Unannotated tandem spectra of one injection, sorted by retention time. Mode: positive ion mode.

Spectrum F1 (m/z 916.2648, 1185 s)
446.1191 / 10 | 445.1207 / 28 | 429.0866 / 24 | 373.0991 / 18 | 372.1013 / 24 | 371.1010 / 72 | 359.0266 / 24 | 357.0696 / 18 | 356.0725 / 33 | 355.0695 / 100 | 341.0176 / 31 | 299.0602 / 29 | 297.0817 / 24 | 285.0092 / 16 | 283.0506 / 11 | 282.0508 / 13 | 281.0499 / 38 | 266.9992 / 17 | 223.0636 / 49 | 207.0320 / 11 | 147.0647 / 15 | 73.0465 / 15

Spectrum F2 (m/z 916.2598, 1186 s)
445.1207 / 18 | 429.0909 / 22 | 373.0996 / 22 | 372.1010 / 16 | 371.1020 / 65 | 359.0280 / 20 | 357.0698 / 15 | 356.0700 / 36 | 355.0704 / 100 | 341.0172 / 38 | 299.0611 / 32 | 297.0815 / 19 | 285.0106 / 11 | 282.0517 / 18 | 281.0510 / 33 | 267.0001 / 17 | 224.0654 / 14 | 223.0637 / 41 | 207.0330 / 12 | 149.0448 / 12 | 147.0655 / 13 | 73.0464 / 22

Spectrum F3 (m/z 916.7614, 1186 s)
446.1201 / 12 | 445.1217 / 32 | 429.0890 / 35 | 373.0966 / 14 | 372.1014 / 32 | 371.0999 / 85 | 359.0306 / 20 | 357.0718 / 18 | 356.0705 / 29 | 355.0706 / 100 | 342.0164 / 12 | 341.0177 / 40 | 299.0625 / 28 | 297.0816 / 39 | 285.0116 / 18 | 281.0529 / 37 | 266.9967 / 17 | 224.0640 / 14 | 223.0640 / 56 | 207.0314 / 20 | 147.0659 / 15 | 73.0458 / 16

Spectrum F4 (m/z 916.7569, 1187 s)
446.1194 / 16 | 445.1192 / 21 | 430.0894 / 13 | 429.0872 / 24 | 373.0981 / 16 | 372.1022 / 32 | 371.1022 / 91 | 359.0273 / 19 | 357.0661 / 26 | 356.0689 / 42 | 355.0705 / 100 | 341.0171 / 38 | 299.0619 / 30 | 297.0821 / 24 | 285.0087 / 13 | 282.0535 / 13 | 281.0508 / 37 | 267.0013 / 17 | 225.0444 / 13 | 223.0644 / 47 | 207.0327 / 19 | 73.0467 / 20

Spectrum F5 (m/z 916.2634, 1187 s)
446.1207 / 15 | 445.1173 / 23 | 429.0889 / 19 | 373.1014 / 15 | 372.1033 / 31 | 371.1009 / 91 | 359.0296 / 18 | 357.0677 / 20 | 356.0710 / 38 | 355.0702 / 100 | 341.0179 / 28 | 299.0602 / 16 | 297.0816 / 21 | 285.0088 / 10 | 282.0518 / 10 | 281.0494 / 25 | 267.0010 / 22 | 225.0432 / 12 | 223.0642 / 41 | 207.0331 / 13 | 147.0638 / 12 | 73.0468 / 30

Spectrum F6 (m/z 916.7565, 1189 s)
445.1204 / 20 | 430.0873 / 11 | 429.0889 / 12 | 373.1011 / 20 | 372.1017 / 17 | 371.1011 / 63 | 359.0284 / 21 | 357.0663 / 27 | 356.0692 / 26 | 355.0703 / 100 | 342.0209 / 11 | 341.0169 / 26 | 299.0622 / 33 | 298.0862 / 10 | 297.0810 / 23 | 285.0059 / 16 | 282.0522 / 12 | 281.0508 / 49 | 266.9990 / 15 | 225.0418 / 13 | 223.0630 / 41 | 149.0453 / 20

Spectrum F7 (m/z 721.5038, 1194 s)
721.5057 / 15 | 663.4805 / 5 | 643.3849 / 9 | 583.8746 / 6 | 565.2123 / 7 | 552.3583 / 6 | 537.2784 / 4 | 434.9053 / 6 | 397.2798 / 5 | 296.0098 / 8 | 191.1100 / 8 | 99.0452 / 5 | 59.0611 / 100

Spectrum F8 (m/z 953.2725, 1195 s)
445.1180 / 28 | 431.0863 / 14 | 429.0909 / 16 | 372.1008 / 26 | 371.1006 / 79 | 360.0267 / 15 | 359.0298 / 18 | 357.0683 / 17 | 356.0700 / 45 | 355.0696 / 100 | 342.0170 / 11 | 341.0179 / 36 | 299.0622 / 38 | 297.0804 / 30 | 282.0513 / 19 | 281.0507 / 42 | 266.9989 / 12 | 223.0637 / 43 | 221.0816 / 11 | 207.0313 / 17 | 147.0651 / 15 | 73.0460 / 20

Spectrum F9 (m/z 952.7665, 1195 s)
447.1170 / 10 | 446.1209 / 13 | 445.1221 / 30 | 430.0903 / 9 | 429.0867 / 26 | 373.0974 / 14 | 372.1003 / 27 | 371.1010 / 83 | 359.0286 / 14 | 357.0674 / 24 | 356.0716 / 28 | 355.0703 / 100 | 342.0186 / 9 | 341.0171 / 33 | 299.0628 / 21 | 297.0830 / 14 | 281.0514 / 53 | 266.9962 / 14 | 225.0449 / 13 | 223.0638 / 34 | 147.0646 / 10 | 73.0465 / 22

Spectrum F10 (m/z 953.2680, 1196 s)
446.1194 / 16 | 445.1215 / 21 | 430.0891 / 14 | 429.0856 / 36 | 373.0993 / 18 | 372.1024 / 29 | 371.1003 / 81 | 359.0298 / 22 | 357.0670 / 20 | 356.0704 / 31 | 355.0707 / 100 | 342.0213 / 14 | 341.0177 / 38 | 299.0615 / 30 | 297.0815 / 27 | 283.0487 / 12 | 282.0531 / 10 | 281.0511 / 43 | 266.9981 / 11 | 223.0635 / 44 | 147.0674 / 11 | 73.0471 / 18

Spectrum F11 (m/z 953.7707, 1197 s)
446.1205 / 12 | 445.1198 / 29 | 429.0878 / 17 | 373.0990 / 14 | 372.1017 / 21 | 371.1020 / 71 | 359.0282 / 16 | 357.0674 / 15 | 356.0703 / 25 | 355.0696 / 100 | 342.0182 / 11 | 341.0188 / 27 | 299.0613 / 28 | 297.0840 / 18 | 285.0087 / 9 | 281.0507 / 37 | 266.9992 / 10 | 224.0629 / 13 | 223.0636 / 43 | 207.0336 / 8 | 149.0434 / 8 | 73.0474 / 11

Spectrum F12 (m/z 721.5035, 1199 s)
721.5063 / 5 | 647.7994 / 7 | 517.0273 / 4 | 477.1654 / 5 | 425.3949 / 5 | 417.8888 / 8 | 398.2741 / 7 | 397.2755 / 6 | 373.2402 / 5 | 303.9487 / 7 | 299.6823 / 11 | 298.8435 / 7 | 280.9414 / 10 | 254.9890 / 8 | 242.9406 / 6 | 234.9493 / 5 | 226.9510 / 11 | 216.9214 / 8 | 207.0292 / 5 | 172.9760 / 7 | 80.9470 / 7 | 59.0605 / 100

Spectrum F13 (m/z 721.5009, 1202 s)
721.4976 / 9 | 663.3073 / 6 | 504.8904 / 9 | 472.9469 / 5 | 448.2530 / 6 | 397.2208 / 9 | 272.9909 / 11 | 266.9956 / 7 | 230.9379 / 8 | 216.9237 / 10 | 127.1005 / 7 | 123.0405 / 10 | 109.0985 / 6 | 90.9784 / 7 | 60.0624 / 8 | 59.0602 / 100

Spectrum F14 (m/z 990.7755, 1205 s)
447.1155 / 8 | 445.1223 / 30 | 429.0875 / 32 | 373.0950 / 16 | 372.1024 / 23 | 371.1013 / 65 | 359.0260 / 14 | 357.0675 / 24 | 356.0712 / 49 | 355.0703 / 100 | 342.0160 / 7 | 341.0191 / 25 | 299.0605 / 17 | 297.0844 / 13 | 282.0531 / 7 | 281.0502 / 34 | 266.9987 / 13 | 223.0640 / 22 | 207.0343 / 12 | 149.0456 / 11 | 91.0576 / 7 | 73.0474 / 12

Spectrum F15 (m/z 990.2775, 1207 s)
446.1203 / 11 | 445.1232 / 27 | 431.0849 / 10 | 429.0899 / 32 | 373.0981 / 22 | 372.1036 / 12 | 371.1015 / 52 | 359.0291 / 13 | 357.0677 / 21 | 356.0716 / 26 | 355.0699 / 100 | 342.0202 / 10 | 341.0187 / 28 | 299.0629 / 21 | 297.0820 / 15 | 281.0508 / 34 | 225.0396 / 9 | 224.0645 / 13 | 223.0635 / 37 | 207.0328 / 9 | 147.0667 / 10 | 73.0471 / 11

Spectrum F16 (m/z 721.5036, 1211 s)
587.8609 / 9 | 448.9393 / 11 | 448.9062 / 10 | 447.9065 / 8 | 433.8080 / 8 | 364.7877 / 6 | 229.1222 / 8 | 227.1960 / 10 | 226.9556 / 8 | 176.9417 / 6 | 172.9824 / 6 | 161.0983 / 10 | 90.9752 / 11 | 59.0605 / 100 | 59.0403 / 7

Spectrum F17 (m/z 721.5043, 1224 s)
719.6451 / 8 | 663.4454 / 9 | 640.8295 / 7 | 608.4074 / 14 | 551.3176 / 5 | 495.3206 / 7 | 387.0606 / 8 | 373.1658 / 8 | 358.9025 / 9 | 340.3325 / 9 | 322.9708 / 9 | 321.1776 / 8 | 299.0034 / 7 | 287.9861 / 9 | 277.1440 / 9 | 227.2030 / 6 | 214.9664 / 8 | 167.0845 / 9 | 158.9648 / 11 | 107.0876 / 11 | 61.0753 / 14 | 59.0600 / 100

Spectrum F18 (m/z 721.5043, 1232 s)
721.5067 / 12 | 631.1078 / 9 | 552.3374 / 8 | 549.1500 / 6 | 469.1977 / 5 | 453.1555 / 5 | 439.1558 / 5 | 414.1623 / 9 | 351.0173 / 5 | 343.0539 / 6 | 313.1373 / 11 | 300.8993 / 10 | 250.0510 / 7 | 228.9574 / 9 | 226.9468 / 6 | 219.1398 / 6 | 186.9949 / 10 | 175.0353 / 8 | 163.0373 / 11 | 89.0645 / 10 | 64.9754 / 7 | 59.0605 / 100

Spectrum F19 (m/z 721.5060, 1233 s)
721.5013 / 5 | 641.1938 / 5 | 408.9550 / 5 | 405.8011 / 7 | 376.9339 / 5 | 331.1078 / 5 | 251.1471 / 10 | 240.9798 / 8 | 232.9137 / 9 | 226.9548 / 9 | 179.0904 / 10 | 174.9468 / 7 | 60.0585 / 9 | 59.0613 / 100

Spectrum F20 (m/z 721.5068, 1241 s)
721.5122 / 6 | 719.8237 / 7 | 621.3411 / 10 | 594.0197 / 7 | 593.2917 / 8 | 451.1809 / 11 | 397.2718 / 6 | 385.2039 / 5 | 382.2524 / 8 | 315.9530 / 10 | 306.9001 / 7 | 302.2425 / 5 | 226.9525 / 10 | 175.1327 / 17 | 169.1207 / 8 | 133.0838 / 11 | 107.0880 / 11 | 95.0870 / 13 | 90.9738 / 7 | 82.9451 / 8 | 60.0645 / 10 | 59.0604 / 100

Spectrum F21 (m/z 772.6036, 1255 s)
772.6136 / 100 | 649.0859 / 10 | 592.9667 / 19 | 525.4869 / 16 | 502.8699 / 18 | 496.4367 / 11 | 419.9928 / 17 | 377.2524 / 22 | 348.1332 / 10 | 342.9226 / 11 | 337.0976 / 12 | 321.7331 / 15 | 226.9517 / 43 | 217.1892 / 27 | 211.1451 / 17 | 173.0183 / 22 | 151.0740 / 13 | 83.0786 / 15 | 69.0865 / 19 | 59.0500 / 24 | 57.0785 / 33

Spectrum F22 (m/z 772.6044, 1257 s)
772.6098 / 100 | 770.5048 / 10 | 709.3265 / 11 | 597.4667 / 21 | 524.4705 / 15 | 503.4081 / 22 | 467.4167 / 10 | 431.2829 / 15 | 351.0068 / 11 | 301.2088 / 14 | 283.2260 / 11 | 268.2745 / 10 | 240.9647 / 18 | 230.9424 / 17 | 202.1671 / 18 | 192.1069 / 14 | 165.1551 / 15 | 152.0934 / 21 | 83.0841 / 21

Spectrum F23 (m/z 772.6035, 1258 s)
772.6044 / 100 | 693.1195 / 8 | 625.6645 / 14 | 564.8738 / 8 | 359.2987 / 11 | 226.9504 / 18 | 214.9694 / 12 | 189.1600 / 12 | 181.0075 / 14 | 158.9598 / 12 | 147.0035 / 13 | 95.1077 / 10 | 95.0850 / 14 | 81.0692 / 34

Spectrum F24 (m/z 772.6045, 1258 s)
772.6077 / 100 | 770.3915 / 7 | 641.9785 / 15 | 608.5774 / 8 | 567.8078 / 7 | 566.8637 / 9 | 510.4506 / 9 | 502.9032 / 9 | 495.4413 / 12 | 485.8598 / 18 | 285.2468 / 11 | 283.0409 / 8 | 227.1880 / 14 | 227.0458 / 10 | 226.9515 / 17 | 216.9158 / 17 | 161.0174 / 11 | 159.9644 / 14 | 122.1025 / 16 | 83.0847 / 17

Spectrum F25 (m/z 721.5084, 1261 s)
721.4988 / 8 | 719.6877 / 11 | 714.4832 / 12 | 677.4481 / 6 | 675.4450 / 7 | 584.9125 / 5 | 439.2197 / 6 | 369.1249 / 7 | 332.8331 / 8 | 239.1502 / 11 | 230.9590 / 10 | 223.0596 / 6 | 217.9237 / 8 | 138.1387 / 8 | 137.1299 / 7 | 95.0839 / 12 | 85.1001 / 19 | 71.0864 / 17 | 59.0604 / 100

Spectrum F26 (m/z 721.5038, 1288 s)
721.5087 / 15 | 719.3679 / 4 | 564.8629 / 6 | 450.9834 / 4 | 287.0564 / 4 | 232.9005 / 6 | 226.9538 / 8 | 111.0420 / 9 | 60.0648 / 15 | 59.0717 / 13 | 59.0608 / 100

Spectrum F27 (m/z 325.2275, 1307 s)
234.1723 / 21 | 233.1629 / 31 | 229.1912 / 7 | 215.1029 / 5 | 189.0150 / 11 | 174.9943 / 9 | 148.1071 / 6 | 118.9995 / 6 | 109.0993 / 7 | 107.0837 / 11 | 99.0053 / 7 | 98.9843 / 41 | 95.0866 / 6 | 92.0572 / 7 | 91.0539 / 100 | 89.0617 / 7 | 87.1013 / 8 | 86.0955 / 40 | 84.0800 / 5 | 77.0376 / 5 | 72.0822 / 8 | 57.0353 / 7

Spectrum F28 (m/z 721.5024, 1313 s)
721.5013 / 11 | 707.1378 / 5 | 705.7468 / 4 | 573.1694 / 5 | 549.0052 / 7 | 461.2105 / 4 | 453.2027 / 4 | 411.1777 / 6 | 395.0587 / 5 | 329.2399 / 7 | 309.0271 / 4 | 230.9366 / 8 | 226.9501 / 8 | 216.9262 / 6 | 216.0215 / 7 | 183.0597 / 4 | 169.0900 / 7 | 60.0625 / 9 | 59.0602 / 100

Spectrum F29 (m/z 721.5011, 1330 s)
664.4626 / 6 | 622.5969 / 5 | 586.8987 / 10 | 584.8846 / 5 | 577.3337 / 8 | 505.0974 / 6 | 459.8709 / 8 | 397.2742 / 7 | 316.3060 / 9 | 288.9263 / 6 | 226.9510 / 16 | 175.0362 / 8 | 135.0039 / 10 | 119.0843 / 10 | 60.0622 / 8 | 59.0607 / 100 | 58.8904 / 9

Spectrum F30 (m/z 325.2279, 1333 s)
325.2269 / 24 | 288.1567 / 5 | 271.1365 / 5 | 270.2244 / 4 | 243.0738 / 4 | 234.1887 / 5 | 233.1637 / 15 | 174.9918 / 10 | 172.9760 / 4 | 169.0873 / 4 | 159.1161 / 4 | 139.0729 / 4 | 119.0864 / 4 | 116.9988 / 5 | 98.9847 / 24 | 92.0566 / 14 | 91.0536 / 100 | 88.0268 / 6 | 87.1009 / 5 | 86.0976 / 78 | 59.0634 / 6 | 57.0709 / 5

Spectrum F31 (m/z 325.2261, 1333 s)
325.2273 / 17 | 264.0537 / 7 | 251.0004 / 6 | 239.1564 / 7 | 233.1644 / 67 | 224.0822 / 6 | 177.0903 / 6 | 168.0511 / 7 | 133.0904 / 6 | 123.1135 / 6 | 116.9954 / 12 | 113.9824 / 5 | 105.0503 / 6 | 99.0042 / 7 | 98.9839 / 52 | 97.0999 / 6 | 95.0827 / 10 | 95.0488 / 6 | 95.0156 / 7 | 91.0535 / 100 | 86.0962 / 43 | 84.0841 / 9

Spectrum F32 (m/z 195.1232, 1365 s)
162.0661 / 7 | 159.1136 / 7 | 136.1059 / 6 | 130.0607 / 6 | 125.0974 / 11 | 107.0761 / 4 | 83.0695 / 7 | 71.0467 / 6 | 60.9811 / 7 | 45.0334 / 100 | 45.0049 / 10

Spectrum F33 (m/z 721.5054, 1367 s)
721.5030 / 13 | 719.5397 / 8 | 663.4603 / 8 | 564.3713 / 7 | 551.3286 / 7 | 509.2697 / 7 | 501.0105 / 6 | 496.2684 / 12 | 495.2743 / 6 | 445.0895 / 10 | 439.2254 / 8 | 268.9769 / 8 | 261.2553 / 7 | 242.9090 / 8 | 230.9787 / 7 | 225.1864 / 9 | 221.0824 / 8 | 175.1495 / 10 | 147.0065 / 9 | 87.0418 / 10 | 59.0737 / 23 | 59.0604 / 100

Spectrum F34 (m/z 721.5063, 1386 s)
721.5132 / 7 | 685.1700 / 7 | 486.9624 / 7 | 421.0445 / 10 | 264.8976 / 10 | 242.9875 / 11 | 231.0957 / 15 | 226.9509 / 12 | 209.1209 / 8 | 99.0432 / 16 | 60.0659 / 17 | 59.0602 / 100

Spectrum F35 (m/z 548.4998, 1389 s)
419.3551 / 21 | 317.1345 / 9 | 260.9381 / 8 | 257.2348 / 7 | 221.1305 / 13 | 220.1777 / 8 | 214.1468 / 7 | 212.1518 / 7 | 205.1241 / 17 | 177.1193 / 7 | 168.0747 / 6 | 167.0690 / 50 | 163.1100 / 13 | 149.0601 / 26 | 132.0929 / 6 | 108.0529 / 12 | 107.0692 / 7 | 107.0485 / 100 | 105.0437 / 7 | 87.0947 / 6 | 85.0997 / 7 | 59.0623 / 12

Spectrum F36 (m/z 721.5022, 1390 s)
721.5026 / 12 | 673.0833 / 5 | 607.5110 / 5 | 574.1556 / 5 | 570.8756 / 6 | 491.2063 / 7 | 450.9374 / 5 | 357.2081 / 6 | 325.0295 / 9 | 235.0591 / 4 | 134.0952 / 8 | 118.1243 / 7 | 107.0839 / 7 | 59.0604 / 100

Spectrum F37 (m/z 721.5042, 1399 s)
721.5108 / 6 | 719.3140 / 5 | 595.7882 / 4 | 526.8149 / 8 | 441.4512 / 6 | 439.7336 / 8 | 381.0731 / 6 | 351.0015 / 7 | 325.0347 / 5 | 295.0612 / 7 | 287.2743 / 8 | 235.1244 / 9 | 233.2324 / 5 | 228.2117 / 7 | 225.9365 / 4 | 217.9263 / 4 | 176.0072 / 4 | 151.1502 / 6 | 82.9452 / 6 | 59.0825 / 10 | 59.0608 / 100

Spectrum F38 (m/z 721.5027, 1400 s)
721.5078 / 18 | 667.8207 / 11 | 581.4587 / 9 | 547.3545 / 5 | 512.9337 / 9 | 495.2644 / 8 | 424.3536 / 6 | 340.3430 / 6 | 327.1992 / 7 | 299.2019 / 15 | 216.9286 / 5 | 197.2004 / 7 | 169.9812 / 9 | 121.0989 / 12 | 104.9924 / 10 | 60.0631 / 11 | 59.0610 / 100

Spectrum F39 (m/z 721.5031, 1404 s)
607.3973 / 7 | 434.9054 / 7 | 346.9654 / 6 | 322.1454 / 5 | 307.0774 / 6 | 306.9460 / 12 | 302.9462 / 13 | 298.9635 / 5 | 245.0759 / 8 | 227.1985 / 8 | 226.9729 / 6 | 226.9538 / 6 | 219.8676 / 6 | 172.1390 / 6 | 166.9187 / 9 | 158.9621 / 8 | 133.0870 / 10 | 85.1028 / 7 | 60.0647 / 8 | 59.0598 / 100

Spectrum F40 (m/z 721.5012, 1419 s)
721.5096 / 17 | 596.8818 / 10 | 588.5255 / 6 | 496.2635 / 5 | 456.8979 / 8 | 439.2065 / 7 | 434.9061 / 6 | 424.1816 / 7 | 401.1223 / 5 | 376.9411 / 5 | 332.8401 / 6 | 317.9043 / 7 | 259.1349 / 6 | 226.9555 / 10 | 195.1009 / 9 | 172.9791 / 25 | 122.1047 / 12 | 116.1048 / 14 | 98.9180 / 10 | 80.0226 / 9 | 60.0820 / 13 | 59.0608 / 100

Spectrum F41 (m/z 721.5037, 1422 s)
619.2268 / 9 | 587.1672 / 5 | 585.0310 / 5 | 573.0269 / 7 | 519.8879 / 9 | 496.8158 / 6 | 468.1556 / 11 | 447.9088 / 7 | 381.1941 / 7 | 355.0667 / 5 | 285.0276 / 8 | 255.0603 / 7 | 254.9862 / 8 | 227.1997 / 6 | 226.9465 / 8 | 132.9894 / 11 | 121.0247 / 9 | 120.9949 / 9 | 59.0604 / 100

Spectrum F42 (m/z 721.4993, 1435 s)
705.3945 / 7 | 519.9664 / 7 | 517.2126 / 6 | 495.2652 / 7 | 460.9237 / 9 | 444.9283 / 6 | 439.2054 / 9 | 379.9162 / 7 | 369.1910 / 6 | 265.2544 / 12 | 255.9865 / 8 | 244.0280 / 10 | 240.9633 / 16 | 233.1124 / 7 | 226.9496 / 9 | 225.1863 / 7 | 216.9243 / 15 | 200.9508 / 6 | 172.9814 / 13 | 153.0517 / 9 | 60.0680 / 8 | 59.0601 / 100

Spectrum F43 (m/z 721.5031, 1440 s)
538.8079 / 8 | 525.1979 / 5 | 517.5000 / 8 | 502.9275 / 6 | 495.2700 / 6 | 450.9554 / 7 | 376.9397 / 8 | 365.0432 / 6 | 355.9580 / 9 | 339.1498 / 8 | 337.1338 / 7 | 326.0231 / 5 | 240.9687 / 14 | 227.2006 / 6 | 226.9511 / 11 | 216.9231 / 8 | 209.9881 / 8 | 200.9544 / 5 | 172.9785 / 5 | 127.1102 / 10 | 102.0529 / 10 | 59.0607 / 100

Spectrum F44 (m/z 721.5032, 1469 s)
721.5118 / 10 | 719.5127 / 7 | 656.9160 / 9 | 649.2051 / 7 | 547.7786 / 8 | 542.1981 / 7 | 530.8874 / 9 | 457.9378 / 9 | 444.9960 / 8 | 444.8481 / 13 | 376.9378 / 10 | 366.2094 / 9 | 247.2010 / 10 | 227.2010 / 10 | 226.9557 / 24 | 224.8477 / 7 | 216.9230 / 6 | 158.9620 / 7 | 107.9680 / 10 | 95.0838 / 11 | 60.0633 / 7 | 59.0610 / 100

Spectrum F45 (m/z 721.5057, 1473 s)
719.5934 / 7 | 719.2896 / 6 | 692.4484 / 6 | 534.9053 / 6 | 517.8912 / 8 | 495.2649 / 6 | 448.9098 / 8 | 435.7500 / 10 | 429.4137 / 8 | 419.3267 / 6 | 380.0984 / 7 | 339.1592 / 6 | 335.1897 / 9 | 329.2043 / 6 | 242.9293 / 7 | 240.9801 / 7 | 209.0798 / 7 | 149.1355 / 7 | 114.0902 / 11 | 107.0886 / 6 | 104.9925 / 11 | 59.0606 / 100

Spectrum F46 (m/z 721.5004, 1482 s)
617.9426 / 7 | 551.3383 / 4 | 450.9204 / 6 | 434.9023 / 5 | 395.0749 / 6 | 388.2169 / 5 | 377.0349 / 8 | 366.9197 / 5 | 297.1357 / 11 | 293.9562 / 5 | 254.9818 / 5 | 240.9676 / 10 | 230.9355 / 7 | 227.1914 / 7 | 226.9539 / 5 | 216.9223 / 5 | 200.9562 / 6 | 191.0613 / 5 | 172.9860 / 6 | 99.1144 / 4 | 60.0823 / 9 | 59.0604 / 100

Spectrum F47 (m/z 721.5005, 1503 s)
721.4971 / 9 | 583.0270 / 8 | 522.8526 / 5 | 515.8892 / 7 | 447.9042 / 6 | 420.8868 / 7 | 371.1577 / 7 | 312.9512 / 6 | 298.9148 / 8 | 273.0786 / 7 | 240.9682 / 23 | 238.9557 / 8 | 230.1145 / 8 | 226.9632 / 8 | 218.0896 / 9 | 200.9525 / 7 | 188.9281 / 9 | 176.0262 / 10 | 133.9870 / 6 | 129.9883 / 13 | 90.9762 / 20 | 59.0604 / 100

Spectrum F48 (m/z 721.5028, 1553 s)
701.2560 / 6 | 566.4720 / 7 | 516.7914 / 8 | 477.2942 / 7 | 434.9022 / 10 | 397.7868 / 5 | 394.7784 / 6 | 255.2326 / 6 | 242.1778 / 6 | 241.0401 / 6 | 226.9472 / 6 | 222.2247 / 10 | 216.9252 / 8 | 206.8999 / 7 | 203.0665 / 6 | 183.1070 / 7 | 173.0152 / 9 | 172.9136 / 6 | 127.0717 / 9 | 90.9747 / 13 | 59.0609 / 100 | 55.0162 / 9

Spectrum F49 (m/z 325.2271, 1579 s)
325.2274 / 18 | 267.1176 / 4 | 233.1667 / 17 | 205.0502 / 5 | 203.9916 / 4 | 169.0743 / 5 | 159.1157 / 5 | 153.0859 / 5 | 133.0825 / 5 | 120.0760 / 4 | 117.0663 / 4 | 116.9958 / 5 | 114.0620 / 5 | 98.9831 / 27 | 96.0886 / 6 | 92.0762 / 5 | 92.0573 / 7 | 91.0540 / 100 | 86.0956 / 72 | 80.9736 / 6 | 59.0587 / 5 | 58.0658 / 4

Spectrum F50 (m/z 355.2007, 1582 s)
355.2031 / 15 | 349.8823 / 4 | 299.1506 / 4 | 263.1386 / 20 | 248.1492 / 4 | 247.1427 / 9 | 210.1533 / 5 | 201.1042 / 4 | 160.0715 / 4 | 112.0745 / 12 | 91.0531 / 98 | 90.9762 / 5 | 88.0136 / 6 | 87.1013 / 6 | 86.0965 / 100 | 86.0597 / 4 | 84.0793 / 16 | 83.9569 / 4 | 73.0646 / 4 | 64.0067 / 5 | 59.0617 / 9 | 55.0532 / 8

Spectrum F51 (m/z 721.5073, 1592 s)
703.3210 / 5 | 533.3703 / 3 | 522.2904 / 4 | 447.8995 / 4 | 384.1435 / 5 | 341.0260 / 6 | 308.9558 / 4 | 268.0988 / 9 | 255.2294 / 5 | 240.9686 / 13 | 226.9543 / 4 | 216.9199 / 3 | 173.9734 / 7 | 160.0746 / 4 | 158.9641 / 5 | 137.0796 / 7 | 90.9763 / 9 | 59.0606 / 100 | 58.9445 / 6

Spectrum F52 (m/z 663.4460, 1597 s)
663.4497 / 31 | 607.3962 / 20 | 553.0878 / 7 | 551.3302 / 27 | 530.7759 / 8 | 497.2747 / 14 | 496.8889 / 8 | 496.2678 / 16 | 495.2666 / 100 | 493.3879 / 7 | 444.9288 / 11 | 439.2013 / 37 | 392.2426 / 7 | 391.1308 / 7 | 384.1438 / 11 | 383.1470 / 18 | 327.1072 / 7 | 186.9973 / 7 | 147.1135 / 9 | 83.0865 / 19 | 59.0610 / 10 | 58.0738 / 11

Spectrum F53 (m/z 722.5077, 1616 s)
618.0472 / 6 | 584.8754 / 7 | 508.8948 / 8 | 450.8701 / 6 | 449.9129 / 11 | 397.1761 / 10 | 390.9132 / 9 | 385.1788 / 6 | 344.2303 / 8 | 315.1587 / 10 | 294.9580 / 7 | 287.0623 / 9 | 260.1259 / 11 | 255.9838 / 6 | 232.9334 / 9 | 230.9286 / 11 | 228.1631 / 5 | 226.9503 / 10 | 158.9638 / 9 | 104.9911 / 9 | 90.9761 / 25 | 59.0606 / 100

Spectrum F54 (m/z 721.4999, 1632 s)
721.4944 / 13 | 719.3741 / 10 | 664.3356 / 9 | 562.3599 / 15 | 527.1943 / 7 | 520.8979 / 6 | 511.0246 / 7 | 498.9127 / 6 | 430.9138 / 10 | 366.9182 / 7 | 357.0631 / 12 | 333.9456 / 10 | 308.9894 / 6 | 254.9822 / 10 | 254.8988 / 13 | 233.0331 / 6 | 226.9510 / 9 | 200.9543 / 18 | 172.9791 / 12 | 158.9622 / 15 | 105.0307 / 11 | 59.0609 / 100

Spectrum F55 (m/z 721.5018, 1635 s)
721.5044 / 5 | 719.5606 / 6 | 665.0413 / 7 | 653.1525 / 10 | 587.1774 / 7 | 584.4924 / 9 | 580.8991 / 9 | 450.8747 / 6 | 437.8984 / 8 | 430.9213 / 7 | 254.9923 / 6 | 172.9764 / 8 | 107.9691 / 8 | 90.9769 / 16 | 80.9494 / 6 | 59.0608 / 100 | 57.9651 / 14

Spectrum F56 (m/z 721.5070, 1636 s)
519.8693 / 6 | 515.8113 / 6 | 448.9182 / 8 | 441.1403 / 9 | 379.9743 / 6 | 371.0687 / 7 | 242.8521 / 12 | 240.9652 / 8 | 231.0620 / 8 | 230.1134 / 8 | 229.0416 / 11 | 226.9473 / 7 | 226.8478 / 7 | 203.1393 / 7 | 190.9225 / 6 | 175.0325 / 8 | 162.0106 / 8 | 161.0187 / 8 | 158.9649 / 8 | 90.9755 / 19 | 59.0608 / 100 | 46.0377 / 13

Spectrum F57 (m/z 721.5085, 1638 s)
509.1114 / 9 | 495.1326 / 10 | 412.9894 / 9 | 411.9099 / 5 | 407.2679 / 8 | 312.2964 / 10 | 301.2113 / 9 | 240.9648 / 6 | 230.9347 / 8 | 227.9598 / 6 | 213.1529 / 8 | 172.9768 / 13 | 161.0178 / 12 | 157.0452 / 10 | 104.9922 / 8 | 90.9776 / 18 | 60.0603 / 9 | 59.0594 / 100

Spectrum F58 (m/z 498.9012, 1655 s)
405.2393 / 9 | 373.1768 / 8 | 348.8754 / 18 | 341.2479 / 13 | 240.8753 / 8 | 232.9260 / 8 | 230.1466 / 11 | 226.9521 / 92 | 215.1242 / 9 | 178.1175 / 10 | 177.1102 / 10 | 164.9199 / 8 | 158.9639 / 23 | 142.0593 / 11 | 133.0840 / 9 | 99.0436 / 21 | 95.0158 / 9 | 90.9763 / 100 | 89.0588 / 17 | 87.0456 / 8 | 60.0568 / 13 | 45.0316 / 12

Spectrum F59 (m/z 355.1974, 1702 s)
355.2005 / 9 | 288.9254 / 7 | 276.9389 / 10 | 263.1376 / 9 | 187.1494 / 7 | 123.0839 / 6 | 117.0530 / 10 | 91.0546 / 59 | 86.0976 / 100 | 84.9585 / 14

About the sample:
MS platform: Bruker Daltonics maXis series
Method: diluted 1:10 injection, positive mode
Run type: pooled QC
Title: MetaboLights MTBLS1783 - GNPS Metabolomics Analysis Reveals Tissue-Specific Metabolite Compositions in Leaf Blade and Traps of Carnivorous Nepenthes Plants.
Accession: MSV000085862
